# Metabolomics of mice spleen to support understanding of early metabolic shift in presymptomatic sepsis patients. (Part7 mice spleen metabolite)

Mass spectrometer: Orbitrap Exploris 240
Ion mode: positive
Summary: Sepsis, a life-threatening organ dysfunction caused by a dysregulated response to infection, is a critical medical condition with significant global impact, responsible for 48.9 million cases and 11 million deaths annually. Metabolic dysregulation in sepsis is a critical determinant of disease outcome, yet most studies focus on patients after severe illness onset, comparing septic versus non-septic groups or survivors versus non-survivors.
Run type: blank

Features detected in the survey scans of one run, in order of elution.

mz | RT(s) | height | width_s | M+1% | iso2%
691.351 | 751 | 6.6e4 | 6 | - | -
440.869 | 751 | 5.3e4 | 11 | - | -
142.123 | 751 | 5.2e4 | 6 | - | -
564.359 | 752 | 7.2e4 | 20 | - | -
297.082 | 752 | 7.1e4 | 5 | - | -
184.133 | 752 | 5.7e4 | 8 | - | -
158.962 | 752 | 5.5e4 | 3 | - | -
199.133 | 752 | 7.4e4 | 24 | - | -
174.992 | 752 | 5.5e4 | 7 | - | -
256.300 | 753 | 6.3e4 | 12 | - | -
133.959 | 753 | 6.0e4 | 21 | - | -
288.290 | 753 | 5.4e4 | 6 | - | -
328.012 | 753 | 5.4e4 | 5 | - | -
445.289 | 753 | 4.4e4 | 6 | - | -
760.579 | 754 | 9.8e4 | 11 | - | -
546.488 | 754 | 7.6e4 | 28 | - | -
601.374 | 754 | 6.8e4 | 18 | - | -
556.442 | 754 | 5.8e4 | 4 | - | -
200.165 | 754 | 7.2e4 | 18 | - | -
225.185 | 754 | 6.1e4 | 16 | - | -
177.112 | 754 | 5.8e4 | 4 | - | -
532.710 | 754 | 5.5e4 | 6 | - | -
114.066 | 754 | 5.5e4 | 3 | - | -
309.936 | 754 | 5.0e4 | 7 | - | -
397.272 | 754 | 5.0e4 | 4 | - | -
454.767 | 755 | 7.0e4 | 9 | - | -
716.552 | 756 | 1.6e5 | 10 | 38 | -
466.374 | 756 | 1.3e5 | 8 | - | -
67.054 | 756 | 7.1e4 | 11 | - | -
272.258 | 756 | 6.3e4 | 15 | - | -
319.284 | 756 | 6.2e4 | 24 | - | -
144.102 | 756 | 6.1e4 | 11 | - | -
113.096 | 756 | 5.8e4 | 4 | - | -
514.789 | 756 | 5.2e4 | 5 | - | -
183.138 | 756 | 8.5e4 | 77 | - | -
369.384 | 756 | 7.2e4 | 3 | - | -
187.096 | 756 | 6.4e4 | 6 | - | -
440.268 | 756 | 5.3e4 | 7 | - | -
244.227 | 757 | 6.5e4 | 19 | - | -
415.211 | 758 | 7.6e4 | 66 | - | -
